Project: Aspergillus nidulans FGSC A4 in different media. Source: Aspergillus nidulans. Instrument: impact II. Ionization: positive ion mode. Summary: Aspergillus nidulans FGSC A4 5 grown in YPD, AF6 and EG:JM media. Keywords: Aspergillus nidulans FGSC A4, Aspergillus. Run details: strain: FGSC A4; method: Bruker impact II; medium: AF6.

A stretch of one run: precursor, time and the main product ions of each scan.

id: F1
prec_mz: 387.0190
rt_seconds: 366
mz: [147.1108, 149.0183, 167.0289, 170.1157, 186.1460, 188.1235, 195.1354, 200.1602, 212.1613, 214.1416, 220.1274, 222.1424, 253.0713, 265.0784, 286.0331, 289.0509, 306.2042, 307.0589, 308.0676, 331.9486, 332.2150, 371.2278]
y: [415, 931, 540, 339, 300, 256, 298, 625, 537, 267, 275, 777, 379, 220, 212, 999, 222, 339, 214, 227, 233, 637]

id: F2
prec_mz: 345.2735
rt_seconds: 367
mz: [131.9236, 135.1111, 145.0982, 154.1178, 155.1005, 155.1198, 169.0126, 172.1288, 181.0169, 183.1326, 184.1368, 199.0137, 200.1595, 204.9324, 215.9566, 226.8701, 238.1091, 253.0725, 254.0799, 261.2232, 272.0934, 290.0589]
y: [330, 287, 225, 295, 225, 222, 262, 597, 227, 747, 247, 325, 999, 355, 250, 235, 507, 260, 410, 230, 227, 275]

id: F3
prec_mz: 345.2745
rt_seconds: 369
mz: [131.0789, 135.1099, 137.0894, 140.9812, 147.1124, 152.1019, 155.1017, 161.1267, 165.1216, 172.1284, 176.9266, 194.9352, 199.0139, 200.1591, 204.9346, 215.1745, 226.0483, 227.1978, 237.0519, 237.1470, 254.0804, 290.0572]
y: [212, 229, 278, 283, 417, 302, 999, 297, 261, 393, 627, 565, 212, 504, 207, 210, 245, 342, 214, 226, 318, 492]

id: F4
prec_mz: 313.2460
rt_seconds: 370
mz: [121.0943, 136.1067, 147.1133, 149.0899, 149.1278, 151.1081, 155.1010, 159.1112, 161.1288, 163.1084, 165.1220, 166.8978, 172.1295, 190.8699, 191.1391, 195.1344, 205.8352, 207.1339, 241.1919, 256.2627, 263.9033, 310.1989]
y: [272, 517, 473, 560, 257, 579, 736, 670, 999, 266, 942, 376, 589, 326, 338, 351, 316, 316, 320, 310, 304, 329]

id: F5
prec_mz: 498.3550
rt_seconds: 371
mz: [140.1021, 154.1181, 155.1216, 157.1288, 171.1448, 172.1284, 172.1498, 194.1111, 290.0581, 291.2047, 294.2032, 302.0570, 305.2189, 307.2369, 309.2163, 310.2216, 311.2326, 323.2306, 326.2530, 327.0242, 327.2259, 341.2434]
y: [94, 753, 71, 148, 999, 167, 86, 49, 82, 103, 48, 82, 49, 69, 254, 91, 130, 119, 48, 47, 105, 107]

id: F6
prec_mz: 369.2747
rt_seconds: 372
mz: [154.1175, 155.1023, 170.1122, 171.1448, 172.1282, 172.1488, 183.1342, 194.1112, 199.1755, 200.1599, 225.0413, 227.1237, 307.0829, 310.2342, 333.2533, 351.2628, 352.2664, 353.2133, 355.2295, 366.2257, 367.1721, 369.2737]
y: [208, 121, 116, 620, 121, 103, 262, 146, 253, 465, 117, 575, 115, 106, 177, 288, 101, 149, 106, 147, 999, 448]

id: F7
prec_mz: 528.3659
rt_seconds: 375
mz: [135.1094, 152.1027, 154.1176, 157.1285, 170.1111, 171.1448, 172.1286, 172.1478, 173.1322, 211.1474, 225.0405, 233.9844, 234.1438, 284.0925, 305.2197, 306.2044, 306.2266, 311.1627, 323.2314, 324.2329, 341.2419, 342.2467]
y: [41, 49, 473, 41, 68, 999, 46, 131, 40, 43, 46, 71, 46, 40, 118, 103, 42, 52, 499, 142, 380, 53]

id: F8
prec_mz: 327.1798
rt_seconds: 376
mz: [121.0957, 154.1181, 154.9126, 154.9986, 164.0122, 164.8696, 166.8960, 168.9756, 173.0923, 177.0867, 185.1285, 197.0466, 201.8824, 207.8279, 210.0033, 225.8393, 240.0872, 247.1687, 260.0104, 268.1179, 279.0922, 325.2912]
y: [679, 999, 363, 478, 359, 335, 373, 435, 521, 368, 598, 401, 339, 421, 378, 497, 339, 349, 344, 813, 798, 339]

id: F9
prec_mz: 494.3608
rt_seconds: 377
mz: [140.1022, 154.1175, 157.1280, 171.1440, 195.1365, 234.1415, 253.0717, 258.1114, 264.0217, 266.0817, 269.0472, 302.0590, 306.2521, 307.2387, 308.2404, 309.2159, 311.2319, 413.2162, 432.7537, 434.1196, 441.8070, 491.3307]
y: [227, 892, 665, 999, 268, 285, 293, 263, 394, 340, 227, 334, 241, 854, 244, 309, 408, 227, 252, 230, 224, 309]

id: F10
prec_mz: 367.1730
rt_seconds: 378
mz: [150.1230, 154.1189, 166.9373, 176.1383, 183.1350, 194.1124, 199.1045, 200.1618, 206.8332, 207.8266, 209.0739, 212.8749, 216.1265, 221.1249, 225.0397, 231.0285, 249.0871, 253.9959, 259.0633, 259.1401, 264.0461, 341.2366]
y: [365, 210, 241, 219, 169, 999, 217, 494, 248, 200, 207, 176, 315, 172, 360, 167, 403, 265, 224, 174, 205, 198]

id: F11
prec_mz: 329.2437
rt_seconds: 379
mz: [170.1124, 172.1283, 174.9885, 184.1283, 243.8023, 245.8011, 263.2335, 267.8991, 272.8769, 275.1977, 277.2152, 285.2768, 287.1340, 291.1909, 292.2251, 293.2107, 294.2406, 310.2339, 312.2148, 325.2914, 326.2946, 327.1790]
y: [698, 409, 245, 267, 242, 301, 272, 259, 288, 310, 323, 412, 334, 389, 365, 245, 756, 320, 380, 352, 382, 999]

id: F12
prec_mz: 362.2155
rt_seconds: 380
mz: [148.9274, 149.1282, 152.0520, 152.1043, 170.1130, 180.0191, 181.0793, 187.0909, 194.1118, 197.8877, 208.0943, 208.8772, 211.0356, 212.1647, 215.1256, 216.1274, 224.9715, 229.0153, 229.0486, 257.0455, 282.0284, 315.1843]
y: [238, 241, 331, 263, 274, 246, 233, 301, 630, 246, 222, 219, 279, 238, 999, 389, 219, 230, 282, 290, 260, 370]

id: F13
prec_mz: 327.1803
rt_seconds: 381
mz: [154.1172, 170.1140, 171.1452, 172.1292, 183.0972, 193.1171, 259.2034, 265.0718, 273.1820, 275.1989, 277.2137, 279.0934, 282.2787, 285.2776, 290.2096, 291.1939, 292.2251, 293.2106, 294.2419, 324.2140, 325.2888, 327.1789]
y: [407, 474, 306, 545, 284, 236, 250, 259, 613, 533, 606, 352, 236, 515, 251, 577, 470, 261, 281, 302, 750, 999]

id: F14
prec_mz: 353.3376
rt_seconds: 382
mz: [127.0881, 129.1035, 133.0954, 154.1188, 154.9971, 155.1377, 159.1136, 168.1318, 182.1496, 185.8889, 195.0672, 195.1353, 199.1765, 207.9680, 212.1609, 224.0340, 250.1069, 266.0809, 267.0791, 288.9482, 297.1889, 302.0586]
y: [411, 359, 426, 770, 387, 434, 604, 348, 565, 367, 371, 505, 411, 608, 849, 422, 359, 999, 659, 351, 411, 470]

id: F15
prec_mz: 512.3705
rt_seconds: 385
mz: [152.1022, 153.1341, 154.1176, 155.1218, 170.1138, 171.1447, 172.1287, 172.1484, 192.9571, 194.1098, 202.9554, 215.9733, 305.2202, 306.2006, 308.2212, 323.2306, 324.2337, 325.2474, 326.2505, 341.2417, 387.1643, 388.1683]
y: [26, 21, 488, 91, 38, 999, 61, 103, 29, 27, 49, 74, 94, 23, 37, 200, 51, 172, 54, 167, 63, 28]

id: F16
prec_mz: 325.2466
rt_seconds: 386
mz: [118.0797, 154.1167, 161.0545, 161.1327, 167.1024, 171.1445, 175.1438, 180.0291, 190.9593, 196.1649, 196.9436, 198.9498, 201.0426, 203.9928, 204.9287, 208.9415, 209.1257, 225.8359, 275.1987, 279.0890, 284.2885, 293.2115]
y: [531, 948, 519, 512, 493, 809, 550, 500, 607, 664, 519, 740, 847, 619, 538, 468, 689, 487, 519, 854, 999, 670]

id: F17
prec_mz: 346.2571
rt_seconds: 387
mz: [119.0818, 132.9349, 141.0861, 149.0903, 151.1073, 151.9336, 155.1009, 158.9265, 176.9255, 187.1429, 189.9587, 194.9367, 195.9355, 196.9346, 204.9327, 211.0233, 212.9489, 217.9543, 227.1947, 228.0492, 234.1462, 240.2292]
y: [94, 321, 132, 130, 213, 97, 160, 151, 641, 128, 104, 948, 119, 92, 999, 102, 135, 239, 106, 100, 100, 257]

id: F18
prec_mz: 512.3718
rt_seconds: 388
mz: [152.1014, 154.1178, 155.1210, 170.1136, 171.1447, 172.1299, 172.1484, 215.9731, 305.2202, 306.2042, 307.2362, 308.2202, 323.2322, 324.2339, 325.2474, 326.2502, 341.2433, 342.2435, 387.1654, 388.1656, 405.1740]
y: [22, 562, 81, 28, 999, 44, 98, 39, 79, 46, 37, 66, 164, 26, 213, 58, 111, 21, 74, 21, 28]

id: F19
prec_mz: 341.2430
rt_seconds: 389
mz: [119.0793, 132.9354, 148.9294, 154.1169, 155.1012, 158.9263, 166.9428, 172.1329, 176.9256, 177.9420, 191.1040, 193.1178, 194.9369, 202.9376, 203.9913, 204.9323, 208.9427, 212.9466, 217.9533, 240.2283, 267.1764, 329.6722]
y: [124, 232, 94, 142, 349, 222, 125, 104, 339, 94, 90, 102, 999, 92, 92, 878, 95, 126, 392, 141, 86, 159]

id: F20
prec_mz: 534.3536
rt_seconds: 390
mz: [171.1420, 172.0715, 172.1282, 194.1104, 226.0485, 236.9818, 258.0770, 271.8974, 281.0471, 309.1519, 314.0578, 331.2022, 337.1818, 347.2315, 350.2291, 363.2234, 387.1651, 394.1607, 410.8716, 412.1956, 446.0320, 534.3535]
y: [29, 30, 33, 45, 40, 33, 31, 35, 47, 104, 35, 28, 33, 142, 29, 119, 51, 40, 29, 42, 34, 999]

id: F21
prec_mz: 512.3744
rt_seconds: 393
mz: [154.1176, 155.1224, 157.1294, 171.1452, 172.1284, 172.1480, 174.9471, 192.9596, 215.9754, 242.0453, 306.2056, 308.2189, 323.2313, 324.2156, 325.2493, 341.2442, 387.1644, 388.1655, 405.1736, 406.1766, 457.2445, 475.2540]
y: [509, 74, 66, 999, 95, 98, 62, 80, 98, 92, 105, 150, 173, 85, 135, 130, 394, 97, 73, 59, 72, 64]

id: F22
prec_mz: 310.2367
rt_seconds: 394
mz: [151.1084, 155.1006, 157.0976, 161.0892, 162.8276, 162.8724, 164.8674, 165.0226, 165.9786, 166.8966, 168.8648, 172.8581, 179.1400, 184.9080, 186.8648, 186.9065, 189.0026, 207.1327, 208.0934, 212.1977, 254.8647, 294.2164]
y: [311, 290, 342, 293, 385, 282, 353, 459, 265, 999, 441, 462, 410, 533, 501, 290, 364, 332, 798, 367, 304, 350]

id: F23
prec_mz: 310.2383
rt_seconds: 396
mz: [135.1112, 155.1017, 170.1135, 172.1283, 205.1047, 225.9359, 251.1974, 254.8654, 272.0576, 272.8778, 273.1832, 275.1976, 277.2138, 278.2176, 279.2292, 291.1941, 292.2253, 293.2097, 295.0344, 295.2245, 296.2561, 308.2209]
y: [465, 423, 334, 531, 426, 354, 250, 401, 280, 440, 272, 776, 932, 428, 539, 559, 339, 999, 250, 620, 346, 660]

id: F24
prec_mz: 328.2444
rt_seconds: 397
mz: [135.0741, 139.9847, 145.0968, 154.1194, 155.1020, 159.9370, 163.1078, 164.8675, 165.1234, 179.1376, 181.1169, 181.9379, 183.0297, 184.8578, 193.1202, 195.1341, 197.0467, 207.8273, 209.8239, 210.0766, 249.9764, 293.2100]
y: [840, 433, 999, 592, 635, 394, 523, 437, 403, 433, 394, 446, 472, 403, 454, 523, 433, 523, 446, 501, 506, 776]

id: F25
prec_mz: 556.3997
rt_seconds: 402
mz: [171.1459, 172.1272, 181.1652, 182.1496, 194.1110, 197.0450, 199.1766, 200.1802, 262.0263, 319.2362, 325.2458, 333.2531, 334.2376, 346.0052, 351.2632, 352.2456, 352.2683, 353.2508, 369.2756, 370.2770, 387.1657, 457.2417]
y: [77, 98, 118, 620, 74, 68, 999, 272, 106, 70, 68, 205, 185, 65, 599, 157, 139, 78, 441, 121, 170, 87]

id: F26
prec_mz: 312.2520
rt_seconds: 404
mz: [121.0977, 130.9192, 135.1123, 141.9532, 147.0751, 153.0851, 154.1182, 155.1025, 161.1271, 164.8676, 166.1542, 168.8942, 169.0143, 185.8889, 186.9634, 192.0462, 225.1177, 227.8800, 237.8765, 256.2623, 277.2159, 294.2151]
y: [367, 388, 520, 359, 392, 367, 842, 999, 384, 826, 376, 413, 371, 400, 396, 376, 367, 545, 764, 623, 665, 376]

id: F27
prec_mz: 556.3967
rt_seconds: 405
mz: [140.0639, 154.1176, 155.1017, 171.1445, 172.1288, 172.1485, 199.1772, 203.0596, 213.1928, 236.1587, 323.2314, 324.2343, 325.2486, 333.2538, 334.2393, 341.2423, 342.2467, 351.2647, 352.2658, 369.2753, 387.1674, 389.1906]
y: [53, 399, 44, 999, 136, 86, 152, 46, 51, 67, 187, 67, 72, 113, 61, 184, 65, 286, 116, 117, 48, 45]

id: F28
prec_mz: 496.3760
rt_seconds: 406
mz: [154.1179, 155.1023, 155.1211, 170.1127, 171.1451, 172.1492, 183.0349, 194.1121, 249.0560, 253.0732, 255.1419, 262.0258, 269.0258, 272.0474, 292.1185, 297.1299, 307.2376, 308.2226, 309.2234, 315.1913, 325.2470, 326.2538]
y: [590, 26, 30, 24, 999, 127, 24, 46, 29, 35, 22, 26, 22, 21, 21, 22, 42, 92, 26, 24, 221, 32]

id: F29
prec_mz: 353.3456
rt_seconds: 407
mz: [115.9536, 116.9599, 123.0744, 141.0852, 163.0021, 163.0238, 169.0117, 170.1096, 175.1062, 185.8893, 189.9589, 190.8678, 191.1040, 199.8815, 203.0480, 204.9162, 254.8629, 266.1263, 269.8386, 277.2121, 280.2595, 287.1039]
y: [310, 304, 375, 688, 279, 234, 359, 256, 346, 243, 304, 237, 256, 243, 253, 275, 538, 999, 227, 295, 362, 407]

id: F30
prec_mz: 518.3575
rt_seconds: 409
mz: [154.1166, 155.0012, 171.1453, 203.0481, 211.1420, 214.1114, 225.0433, 238.0826, 239.0609, 253.0709, 254.0745, 262.0291, 279.0062, 282.2763, 289.0262, 308.0474, 310.1529, 336.1765, 347.2309, 434.7621, 441.2285, 518.3586]
y: [116, 108, 88, 97, 104, 78, 221, 78, 84, 92, 81, 137, 89, 115, 83, 85, 90, 97, 173, 79, 85, 999]
